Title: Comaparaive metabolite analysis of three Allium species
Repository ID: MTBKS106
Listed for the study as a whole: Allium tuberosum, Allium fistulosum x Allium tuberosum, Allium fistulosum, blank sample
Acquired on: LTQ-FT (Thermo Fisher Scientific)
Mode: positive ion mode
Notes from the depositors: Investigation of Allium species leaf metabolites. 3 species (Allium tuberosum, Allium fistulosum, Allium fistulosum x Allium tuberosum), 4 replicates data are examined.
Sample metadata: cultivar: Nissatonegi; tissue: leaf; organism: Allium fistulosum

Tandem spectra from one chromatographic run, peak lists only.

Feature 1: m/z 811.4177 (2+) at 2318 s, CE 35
737.0142: 100
736.2973: 97
680.0722: 84
788.0739: 30
1164.5173: 26
666.0383: 22
1165.5664: 20
680.9962: 15
723.1116: 14
1065.4542: 14
1221.6161: 11
801.8586: 10
722.3840: 10
789.0292: 8

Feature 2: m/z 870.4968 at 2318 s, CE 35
815.9835: 100
271.1133: 82
824.1237: 82
852.3354: 70
846.4075: 63
726.2125: 59
696.2562: 55
791.6522: 53
838.1724: 51
851.3459: 44
772.8509: 44
741.5282: 42
462.0117: 41
640.4803: 38

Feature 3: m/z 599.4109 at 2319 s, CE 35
507.4111: 100
581.4724: 29
221.1698: 13
281.2256: 7
441.3267: 7
563.4226: 6
415.3507: 5
299.3079: 5
209.1738: 4
233.1680: 4
364.3947: 4
391.1666: 4
493.2734: 3
237.1833: 3

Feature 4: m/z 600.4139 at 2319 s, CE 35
507.3176: 100
581.3698: 43
508.2868: 26
582.4017: 16
221.0782: 15
441.3591: 7
377.2452: 7
391.2837: 6
299.3062: 5
364.1853: 5
281.3269: 5
489.3239: 5
209.2101: 5
563.3622: 5

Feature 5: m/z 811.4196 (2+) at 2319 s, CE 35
736.3624: 100
737.0583: 82
680.0513: 76
1164.5574: 23
722.6304: 22
788.6233: 17
787.8480: 15
681.0532: 15
1165.5172: 15
793.1945: 13
666.7189: 12
665.8269: 12
1221.5959: 12
1065.5289: 12

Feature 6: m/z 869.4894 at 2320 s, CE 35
851.5292: 100
723.1663: 99
791.5372: 69
790.2514: 68
855.3385: 46
810.5368: 40
797.5923: 34
803.2984: 34
721.0330: 33
627.4826: 31
725.1351: 31
646.0781: 27
544.6628: 26
589.3305: 26

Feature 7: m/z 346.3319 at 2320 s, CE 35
328.3396: 100
310.3159: 44
293.3085: 2

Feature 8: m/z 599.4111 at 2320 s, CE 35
507.4080: 100
581.4270: 29
221.2283: 13
441.3870: 7
281.2563: 6
493.2853: 5
209.2023: 5
299.3019: 5
563.4401: 5
415.2521: 5
489.4321: 4
377.1904: 4
364.2481: 4
391.3518: 4

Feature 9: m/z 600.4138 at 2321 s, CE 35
507.3643: 100
581.3649: 50
508.3542: 34
582.3301: 21
221.2215: 18
563.3691: 10
441.2719: 7
281.1334: 6
377.2438: 6
209.1859: 6
364.3246: 6
299.2908: 5
233.2866: 5
365.3622: 5

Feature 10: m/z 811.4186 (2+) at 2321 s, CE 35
736.5952: 100
680.0836: 51
1164.5793: 16
737.3994: 15
666.0703: 14
788.5696: 13
722.6891: 13
787.8937: 12
1165.5746: 11
793.3311: 10
1065.5261: 8
681.0943: 7
1221.5940: 6
738.0016: 5

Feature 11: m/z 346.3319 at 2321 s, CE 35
328.2607: 100
310.3286: 40
293.3129: 2

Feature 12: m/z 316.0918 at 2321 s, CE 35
260.9868: 100
298.1290: 96
297.2459: 60
280.1904: 36
273.2123: 19
300.9665: 17
252.3098: 17
279.0966: 15
151.1033: 14
274.9758: 12
249.8842: 12
301.9293: 12
291.2010: 11
135.1387: 10

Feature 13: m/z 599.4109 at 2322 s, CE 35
507.4233: 100
581.3427: 30
221.1419: 14
563.4232: 8
281.3091: 7
441.3498: 7
377.2979: 5
415.2940: 5
489.3651: 4
364.2052: 4
401.4547: 4
391.4127: 4
233.2714: 4
299.2863: 4

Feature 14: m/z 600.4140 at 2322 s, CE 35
507.3337: 100
581.3384: 52
508.4312: 45
582.3965: 22
221.1250: 19
563.4445: 10
441.3558: 8
377.2856: 8
281.2154: 6
209.2144: 6
493.3134: 6
207.2064: 6
364.2689: 6
365.2903: 5

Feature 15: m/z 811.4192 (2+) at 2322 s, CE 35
736.5884: 100
680.0455: 48
737.5176: 21
1164.5630: 18
722.6036: 12
681.0241: 12
787.8363: 12
788.6033: 11
1165.5500: 11
666.4601: 8
665.7497: 7
793.0864: 7
801.6980: 6
1065.4414: 6

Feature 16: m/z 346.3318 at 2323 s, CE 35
328.2820: 100
310.3640: 49
293.3660: 3

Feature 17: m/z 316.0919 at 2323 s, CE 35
298.3238: 100
261.0030: 63
300.2499: 44
273.0955: 42
297.2423: 39
306.2614: 38
301.1719: 35
275.1084: 33
279.1034: 26
307.3273: 25
271.8109: 23
294.1382: 22
289.6798: 19
242.2600: 18

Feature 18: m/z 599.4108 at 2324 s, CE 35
507.3299: 100
581.3520: 27
221.1955: 11
563.4446: 7
281.3512: 7
441.3514: 6
489.4008: 5
207.0947: 5
364.3287: 4
493.3167: 4
233.2364: 4
209.1579: 3
415.3536: 3
391.1984: 3

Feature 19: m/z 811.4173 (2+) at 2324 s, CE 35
737.0009: 100
736.3328: 85
680.0324: 76
788.1406: 30
1164.5654: 28
681.0275: 22
722.6327: 20
666.0971: 20
1165.5781: 19
1065.4995: 12
793.1376: 11
801.9669: 11
1221.5271: 10
789.1483: 10

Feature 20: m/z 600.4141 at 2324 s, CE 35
507.3503: 100
581.3736: 51
508.3445: 42
221.1181: 20
582.4900: 18
563.4196: 9
364.2938: 7
441.3337: 7
209.2645: 7
281.2310: 7
493.3495: 7
377.2260: 6
391.0601: 6
233.2452: 6

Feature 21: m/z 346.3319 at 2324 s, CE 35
328.2962: 100
293.3005: 3

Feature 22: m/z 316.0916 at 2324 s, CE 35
261.0275: 100
298.2956: 90
273.0623: 44
297.1963: 40
287.9991: 35
250.2051: 33
287.2294: 29
255.0845: 18
283.3344: 17
274.9811: 15
203.0561: 13
176.9415: 11
174.0693: 11
278.2675: 10

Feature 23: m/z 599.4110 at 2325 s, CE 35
507.3198: 100
581.3267: 33
221.1129: 16
441.2828: 8
489.3568: 7
281.2598: 6
364.3554: 5
563.4521: 5
299.1851: 5
493.3925: 4
209.2339: 4
377.4099: 4
247.1371: 4
415.2390: 4

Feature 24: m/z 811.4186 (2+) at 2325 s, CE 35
736.5920: 100
680.4949: 29
679.8316: 26
788.1973: 21
737.5779: 19
1164.5522: 17
722.6563: 13
666.0725: 12
1165.5419: 8
1221.5586: 8
1065.5090: 7
794.0748: 6
728.0553: 5
793.4184: 5

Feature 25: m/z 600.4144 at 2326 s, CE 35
507.3472: 100
581.3732: 51
508.3019: 42
582.3663: 18
221.1871: 16
377.3040: 9
441.2817: 9
563.4269: 8
281.1239: 7
391.4077: 6
203.2033: 6
365.4207: 5
299.2641: 5
489.3071: 5

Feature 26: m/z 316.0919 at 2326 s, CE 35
298.2909: 100
261.1618: 89
297.2774: 61
269.2974: 32
273.1343: 27
280.0145: 21
270.2160: 19
288.0338: 17
255.0696: 15
278.9251: 15
277.2288: 14
160.1549: 13
259.0515: 13
155.1785: 12

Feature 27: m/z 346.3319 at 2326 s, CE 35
328.3574: 100
310.3259: 44
293.3627: 3
292.7468: 3

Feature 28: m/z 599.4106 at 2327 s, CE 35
507.2986: 100
581.3458: 32
221.1431: 14
441.3463: 7
489.2781: 7
281.1730: 6
391.2273: 5
563.4716: 4
493.2749: 4
233.2381: 4
299.1773: 4
364.3792: 4
415.2809: 3
377.2821: 3

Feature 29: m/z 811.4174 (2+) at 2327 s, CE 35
736.5751: 100
680.5076: 33
679.7960: 27
737.4926: 23
788.0657: 18
1164.5715: 18
722.6771: 13
1165.5522: 10
665.8534: 9
793.2267: 8
1221.5778: 8
1065.5094: 7
788.9990: 6
794.1210: 6

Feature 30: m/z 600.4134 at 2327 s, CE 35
507.3257: 100
581.3617: 45
508.3674: 36
221.1104: 20
582.4019: 17
563.3521: 10
441.2701: 9
281.2795: 7
377.2201: 7
299.2835: 7
391.3069: 6
364.1023: 6
207.2228: 6
493.4243: 5

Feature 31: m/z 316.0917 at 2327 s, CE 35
261.0743: 100
273.0514: 57
298.1594: 53
297.2019: 36
287.2239: 33
255.2083: 32
307.1639: 32
288.0605: 29
280.1866: 27
289.9340: 24
160.2007: 22
246.1183: 21
278.9928: 21
308.0159: 21

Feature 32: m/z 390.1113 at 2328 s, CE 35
307.9745: 100
371.4381: 38
343.9713: 18
348.9342: 18
266.2047: 17
368.9142: 15
316.1919: 14
374.8188: 13
333.6700: 12
164.1327: 11
375.8698: 11
380.7704: 8
345.3918: 8
347.3127: 8

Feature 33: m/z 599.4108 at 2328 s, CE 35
507.2884: 100
581.4116: 28
221.2037: 11
441.2549: 8
563.5025: 7
281.2049: 6
233.1407: 5
391.3398: 5
207.1790: 4
377.3740: 4
489.3757: 4
237.0383: 4
299.3252: 4
493.3360: 4

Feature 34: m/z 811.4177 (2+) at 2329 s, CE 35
736.5912: 100
680.5804: 27
679.8553: 26
737.4788: 19
788.1314: 17
1164.5406: 15
722.6691: 13
666.0969: 13
1165.5510: 9
1065.5282: 8
793.6009: 8
801.6472: 7
1221.5547: 7
727.7618: 5

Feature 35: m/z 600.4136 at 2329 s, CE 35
507.3582: 100
581.3439: 47
508.3664: 19
582.3671: 17
221.1723: 17
563.4026: 9
441.3243: 8
377.2239: 7
281.2227: 6
364.3569: 5
209.2097: 5
391.2418: 5
207.1444: 5
489.4070: 5

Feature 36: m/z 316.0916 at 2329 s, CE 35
261.0091: 100
298.2397: 99
297.3093: 79
269.2757: 48
273.3116: 41
259.2604: 36
279.1949: 36
213.0341: 32
274.9891: 27
276.7303: 25
288.3466: 23
264.9578: 18
307.6904: 17
307.0291: 15

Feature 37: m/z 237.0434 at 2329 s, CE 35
86.1181: 100
166.0790: 37
151.1777: 3
167.1821: 3

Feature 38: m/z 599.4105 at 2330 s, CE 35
507.3707: 100
581.3505: 30
221.1870: 17
281.1565: 8
563.3718: 7
441.4042: 6
493.3616: 6
377.2580: 5
209.1244: 5
391.2930: 5
299.1963: 5
233.1008: 4
489.3615: 4
365.3567: 4

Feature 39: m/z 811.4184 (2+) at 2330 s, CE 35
737.0552: 100
736.3243: 78
680.0692: 72
722.6507: 22
1164.5959: 21
788.5667: 18
681.0362: 15
787.8021: 15
1165.5635: 13
665.8732: 11
793.2369: 11
1221.5381: 11
1065.4430: 9
801.9147: 8

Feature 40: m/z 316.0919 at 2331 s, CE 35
260.8448: 100
297.3315: 43
306.6821: 31
279.2298: 29
222.1582: 29
292.9882: 28
187.0840: 22
300.1814: 22
256.1527: 20
151.1174: 18
296.1075: 18
273.2289: 17
172.0727: 15
147.1082: 14

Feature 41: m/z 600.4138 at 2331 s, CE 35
507.3483: 100
581.3454: 45
508.4410: 18
582.4250: 17
221.2726: 14
441.2952: 8
563.3846: 7
377.2300: 7
281.2165: 6
364.3441: 6
489.2845: 5
209.1776: 5
391.3807: 5
493.3918: 4

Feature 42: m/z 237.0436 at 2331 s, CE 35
86.0963: 100
87.0990: 64
166.0660: 30
167.1110: 4
151.1385: 3

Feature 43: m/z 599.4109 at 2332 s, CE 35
507.3255: 100
581.3863: 36
221.1416: 14
281.2632: 7
563.3946: 7
441.4248: 5
415.3190: 5
489.3786: 5
233.2821: 5
299.3240: 5
377.3378: 5
391.2807: 4
209.2335: 4
493.2825: 4

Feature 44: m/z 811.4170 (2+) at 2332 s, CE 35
736.6086: 100
680.5757: 36
679.7749: 28
737.5194: 24
788.0717: 18
1164.4883: 17
722.6434: 16
1165.5327: 14
1065.4629: 9
665.7562: 8
801.8693: 7
793.5882: 7
1221.5612: 6
1222.5583: 6

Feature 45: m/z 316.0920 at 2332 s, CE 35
260.9923: 100
297.3289: 51
298.3432: 49
280.1245: 36
278.9706: 33
250.1130: 29
307.7289: 24
293.9338: 22
273.2105: 22
251.9115: 21
245.1300: 16
133.9784: 16
203.2394: 14
151.1272: 14

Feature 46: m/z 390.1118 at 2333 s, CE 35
307.8797: 100
321.9824: 31
372.3727: 21
374.1346: 19
136.8425: 15
354.2389: 14
297.2799: 14
348.3797: 12
304.3169: 12
376.0942: 12
326.2760: 11
165.1190: 11
164.1852: 10
349.0076: 9

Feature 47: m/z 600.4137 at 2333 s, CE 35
507.3769: 100
581.3511: 50
508.3211: 34
582.3851: 18
221.1432: 17
441.3515: 10
563.3861: 10
281.2540: 8
391.3285: 7
377.2662: 6
203.2382: 5
299.2407: 5
364.3307: 5
209.2227: 5

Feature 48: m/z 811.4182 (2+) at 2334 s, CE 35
736.5788: 100
679.8605: 33
680.5662: 27
737.4857: 20
788.0972: 17
1164.5181: 15
666.1172: 14
1165.5751: 12
793.6672: 9
723.0556: 8
1221.5654: 7
1065.4781: 6
789.0403: 6
801.7328: 6

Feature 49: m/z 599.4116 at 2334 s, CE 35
507.2987: 100
581.3888: 38
221.1062: 15
281.2070: 8
563.4765: 6
441.3317: 6
377.1793: 5
209.1514: 5
233.2149: 5
207.1544: 5
489.4212: 4
299.2813: 4
493.3649: 4
364.4123: 4

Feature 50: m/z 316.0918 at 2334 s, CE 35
260.9910: 100
288.0310: 59
273.1375: 46
301.2959: 28
271.1278: 25
237.0018: 24
273.9229: 23
300.2774: 18
151.1569: 18
204.0905: 16
242.3026: 15
279.0109: 14
179.0387: 14
159.2069: 14

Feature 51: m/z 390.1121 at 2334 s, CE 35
307.9922: 100
372.1922: 89
343.9076: 51
353.8385: 27
165.0338: 27
366.3605: 24
298.0714: 24
329.2263: 22
372.9290: 18
214.2363: 17
349.2959: 17
322.0835: 15
374.8442: 15
265.8994: 14

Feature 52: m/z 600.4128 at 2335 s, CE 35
507.3193: 100
581.4109: 47
508.3378: 34
582.4317: 21
221.1412: 17
563.3148: 9
441.3380: 8
377.1926: 7
391.3655: 6
364.3242: 6
281.3278: 6
209.1786: 6
233.1450: 6
207.1667: 5

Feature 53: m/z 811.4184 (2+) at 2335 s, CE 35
737.0529: 100
736.2921: 88
680.0868: 74
788.1752: 30
1164.5538: 22
722.6176: 21
681.0310: 16
1165.6025: 16
666.1542: 14
801.7020: 9
1065.4946: 9
1221.6191: 8
794.0287: 8
793.1107: 8

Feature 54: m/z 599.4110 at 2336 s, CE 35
507.3195: 100
581.4141: 31
221.1755: 15
281.2470: 7
563.3948: 7
441.3171: 5
489.3782: 5
415.3203: 5
359.3231: 4
391.3098: 4
233.2017: 4
299.3179: 4
493.3275: 4
364.3496: 4

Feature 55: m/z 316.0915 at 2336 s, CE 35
298.2601: 100
261.0200: 60
273.0921: 58
297.0295: 25
278.9493: 23
288.1279: 20
255.9813: 19
259.1639: 14
177.1609: 13
189.1613: 11
307.7399: 10
289.0197: 9
274.8671: 9
302.1139: 9

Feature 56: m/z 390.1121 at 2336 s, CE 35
308.0054: 100
372.3150: 38
165.1434: 36
321.8794: 26
348.3151: 24
318.3469: 20
349.1188: 18
375.4244: 17
346.0219: 14
376.0956: 14
164.1534: 14
332.1525: 12
352.8786: 11
361.7696: 10

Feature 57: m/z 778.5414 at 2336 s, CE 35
759.4467: 100
654.5087: 89
742.6188: 83
616.5923: 79
500.2461: 79
634.5123: 78
731.7520: 76
764.3111: 71
760.3425: 70
758.1050: 55
632.9741: 55
491.2671: 48
763.1351: 47
703.8851: 47

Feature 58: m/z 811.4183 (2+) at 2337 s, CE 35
737.0256: 100
736.3079: 91
680.0508: 84
788.6450: 23
1164.5739: 21
666.0601: 18
1165.5592: 16
787.7988: 15
680.9368: 14
801.7263: 11
1221.5886: 11
793.2045: 11
1065.5515: 10
1222.6594: 9

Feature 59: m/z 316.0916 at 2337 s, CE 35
260.9894: 100
298.3293: 44
279.2899: 37
283.2458: 28
243.8386: 26
209.1393: 21
158.1966: 20
288.1207: 19
274.9121: 19
262.2712: 13
266.9932: 13
285.3279: 13
264.7524: 12
259.2919: 12

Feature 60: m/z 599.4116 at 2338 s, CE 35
507.3139: 100
581.3878: 35
221.1231: 15
441.3682: 7
281.2912: 6
377.2257: 5
299.2854: 4
233.2362: 4
563.4084: 4
493.4455: 4
207.1517: 4
209.2600: 3
415.2212: 3
489.2871: 3

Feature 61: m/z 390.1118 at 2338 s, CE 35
307.9423: 100
372.4017: 70
371.3125: 39
321.6652: 26
164.0761: 25
374.8593: 21
349.2383: 15
165.0567: 14
290.3472: 14
333.0384: 13
298.0938: 12
344.2933: 11
353.9331: 11
364.0715: 10

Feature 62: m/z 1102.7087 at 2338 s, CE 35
666.2511: 100
665.2972: 83
1084.6990: 39
648.3665: 30
647.2645: 24
486.3887: 18
485.3720: 18
1044.4963: 17
1084.0660: 16
892.3636: 15
1043.8081: 9
607.2856: 9
339.2481: 7
608.3013: 7

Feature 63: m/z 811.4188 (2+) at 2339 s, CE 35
736.5898: 100
680.0645: 50
737.4639: 19
788.1699: 17
722.6671: 15
1164.5239: 14
681.0011: 12
666.0932: 11
1165.5779: 9
793.2299: 8
1221.5391: 8
801.7442: 7
1065.5165: 7
788.9415: 6

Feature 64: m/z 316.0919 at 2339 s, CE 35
298.1261: 100
261.0106: 90
287.7460: 45
272.9250: 34
297.1259: 32
250.2237: 20
175.9328: 18
292.1535: 16
270.0549: 16
224.1014: 12
264.9593: 11
151.0991: 10
133.9414: 10
218.9960: 10

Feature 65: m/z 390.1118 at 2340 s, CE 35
308.0448: 100
372.1933: 68
344.0471: 47
374.9919: 46
342.8268: 34
335.8009: 29
236.1137: 28
368.2049: 28
371.3649: 27
380.3784: 24
376.1331: 21
322.2068: 20
346.0396: 20
363.1954: 19

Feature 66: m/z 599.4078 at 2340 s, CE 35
507.3182: 100
581.3408: 45
221.1777: 15
441.3853: 10
563.4144: 10
377.2744: 8
281.2859: 7
415.4126: 6
364.2938: 6
391.2396: 5
233.2422: 5
299.2343: 4
247.2308: 4
493.3460: 4

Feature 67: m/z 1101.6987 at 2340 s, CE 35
666.2682: 100
665.2678: 98
1084.6680: 31
648.2965: 31
647.2564: 23
486.2023: 22
1044.3947: 19
485.2221: 19
1083.6919: 12
892.4401: 10
1043.3242: 8
339.1779: 8
607.3334: 8
893.4241: 7

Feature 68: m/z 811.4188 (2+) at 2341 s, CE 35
737.0751: 100
736.2924: 90
680.0873: 72
1164.5100: 31
788.1071: 23
722.6252: 20
681.0440: 15
1165.5599: 14
1221.5635: 11
665.7752: 11
666.4754: 10
1065.4463: 10
801.6547: 10
793.3423: 8

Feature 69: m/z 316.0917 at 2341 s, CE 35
261.0482: 100
273.0449: 56
298.2809: 41
308.8400: 29
292.7040: 29
289.3473: 18
271.6962: 15
279.0655: 14
264.8466: 13
308.0394: 13
252.9205: 12
175.1073: 10
280.1912: 9
259.1363: 9

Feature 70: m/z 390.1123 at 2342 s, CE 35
308.0241: 100
372.2824: 68
346.0532: 44
375.9736: 33
344.1588: 26
164.0130: 24
334.1756: 23
322.0658: 22
165.1018: 18
333.2155: 14
370.8144: 12
367.0814: 12
378.9060: 12
264.1366: 11

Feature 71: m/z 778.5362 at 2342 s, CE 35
518.4195: 100
500.3434: 98
759.9152: 37
761.5324: 37
763.8278: 29
629.8458: 24
372.9459: 24
731.6501: 23
592.3948: 21
630.9693: 19
763.0470: 19
658.5663: 18
325.9909: 18
742.1559: 18

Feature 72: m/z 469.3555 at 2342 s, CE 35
452.7935: 100
424.9845: 68
453.8874: 62
426.0104: 49
427.9086: 40
448.0655: 25
451.2018: 23
355.0992: 20
423.2270: 17
437.7425: 13
382.1365: 12
448.6963: 12
409.2350: 10
433.0240: 10

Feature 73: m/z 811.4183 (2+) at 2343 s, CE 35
737.0030: 100
736.2943: 96
679.8331: 50
680.4956: 49
788.1320: 31
1164.5604: 26
722.6415: 22
665.9946: 21
1165.5376: 15
1221.4691: 13
1065.5100: 12
793.1686: 12
801.8074: 11
1222.5538: 9

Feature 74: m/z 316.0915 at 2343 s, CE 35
297.6805: 100
260.9430: 82
273.2094: 37
293.7399: 34
288.1550: 30
222.1412: 24
249.9651: 19
227.2069: 14
287.3009: 14
244.2393: 13
149.0673: 13
186.9998: 12
275.2963: 11
246.0873: 9

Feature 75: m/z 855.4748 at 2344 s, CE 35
836.8216: 100
826.8159: 81
633.0025: 66
837.5042: 61
516.0756: 51
827.8722: 51
840.1688: 48
271.1872: 46
810.9003: 38
839.4803: 37
782.0320: 30
632.3842: 27
843.0731: 26
325.1060: 24

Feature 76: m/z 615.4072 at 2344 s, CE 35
523.3448: 100
597.3493: 45
221.2039: 12
505.2302: 11
579.3518: 8
557.4488: 7
596.6426: 7
389.3445: 6
509.4421: 6
429.3497: 5
287.2621: 4
465.4385: 4
377.3000: 3
457.2985: 3

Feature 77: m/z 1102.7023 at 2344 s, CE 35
665.3252: 100
666.2808: 67
1084.6003: 38
647.2518: 29
1044.5577: 24
648.3813: 22
1083.5276: 21
486.2757: 20
485.2894: 17
607.3418: 12
1043.4783: 10
892.4260: 10
339.1691: 8
971.5092: 7

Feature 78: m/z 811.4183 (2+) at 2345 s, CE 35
736.6069: 100
680.1066: 47
788.1298: 17
1164.5756: 17
722.6373: 12
1165.5603: 11
737.5052: 11
681.1329: 8
666.5595: 7
1221.5162: 7
665.8243: 6
1065.5099: 6
801.7125: 6
793.1828: 6

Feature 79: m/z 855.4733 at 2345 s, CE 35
837.0466: 100
806.9447: 34
826.9864: 32
840.4124: 28
819.1256: 22
825.8030: 21
773.6204: 19
722.2645: 19
632.3726: 17
781.3843: 17
814.2966: 16
824.2839: 16
271.3345: 16
808.9368: 15

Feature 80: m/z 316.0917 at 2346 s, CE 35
298.1872: 100
261.1064: 91
273.1667: 68
274.9210: 39
307.9488: 32
259.0426: 24
287.0691: 20
283.3430: 18
280.1269: 18
270.0951: 17
300.1366: 16
219.1124: 14
255.0997: 14
187.1139: 13

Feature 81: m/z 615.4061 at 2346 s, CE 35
523.3487: 100
597.3257: 54
221.0280: 12
579.3937: 9
505.3312: 9
557.3474: 8
389.3209: 6
287.2327: 5
509.3981: 5
209.1073: 4
429.2739: 4
411.4016: 4
363.2945: 3
207.1931: 3

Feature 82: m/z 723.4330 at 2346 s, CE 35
253.1821: 100
579.2604: 75
271.1888: 56
415.2310: 34
577.1236: 23
433.1793: 21
397.3277: 18
379.3488: 13
417.2661: 8
399.3365: 8
255.2611: 7
705.3475: 6
269.1853: 6
283.3336: 5

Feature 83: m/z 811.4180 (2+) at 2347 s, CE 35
736.6277: 100
679.9079: 33
680.5488: 23
1164.5869: 16
737.5397: 15
788.6581: 13
722.6382: 13
666.0547: 13
1165.6459: 10
793.1584: 9
787.8591: 9
1065.5289: 7
1221.5697: 7
801.6916: 5

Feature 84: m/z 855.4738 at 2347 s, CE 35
837.3998: 100
774.0093: 48
515.8442: 33
253.2788: 29
415.4780: 28
827.0162: 23
279.2992: 21
811.9989: 17
724.8239: 16
573.6667: 15
810.8673: 15
739.9346: 14
758.4446: 14
733.5523: 14

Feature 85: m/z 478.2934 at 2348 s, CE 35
337.2153: 100
460.2427: 3

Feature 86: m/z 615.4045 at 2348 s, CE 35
523.2639: 100
597.3580: 54
221.1833: 13
505.3149: 13
579.4469: 9
509.3809: 7
557.4030: 6
389.2954: 6
541.3275: 5
363.2187: 5
287.1660: 4
207.2040: 4
429.2244: 4
377.3015: 3

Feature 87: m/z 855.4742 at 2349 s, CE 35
837.4360: 100
815.4803: 78
827.4626: 65
715.6076: 56
774.6271: 52
516.0233: 45
415.3492: 44
826.7010: 44
676.6768: 40
687.7349: 39
760.3991: 32
804.2369: 31
253.0857: 30
477.9139: 29

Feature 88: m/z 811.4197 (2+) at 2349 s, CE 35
736.3914: 100
737.0398: 86
680.0429: 82
788.1151: 32
1164.5610: 29
666.0446: 20
1165.5374: 16
723.0726: 12
680.9432: 12
801.6431: 12
1065.4659: 11
722.4026: 10
793.2547: 9
794.1741: 9

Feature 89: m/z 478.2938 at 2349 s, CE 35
337.2944: 100
460.1578: 3

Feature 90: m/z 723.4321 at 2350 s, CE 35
253.2864: 100
579.2685: 59
271.2357: 55
415.3041: 26
577.3448: 20
397.3387: 17
433.2410: 16
399.3383: 11
283.2885: 7
255.2078: 7
379.3204: 6
251.3032: 5
417.2648: 4
269.1136: 4

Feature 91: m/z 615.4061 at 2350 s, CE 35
523.3430: 100
597.3957: 46
221.1910: 13
505.3179: 13
579.4346: 8
522.7039: 7
596.7369: 7
541.4444: 7
509.3183: 6
389.1949: 6
287.3333: 6
557.3755: 5
429.4278: 5
209.1591: 5
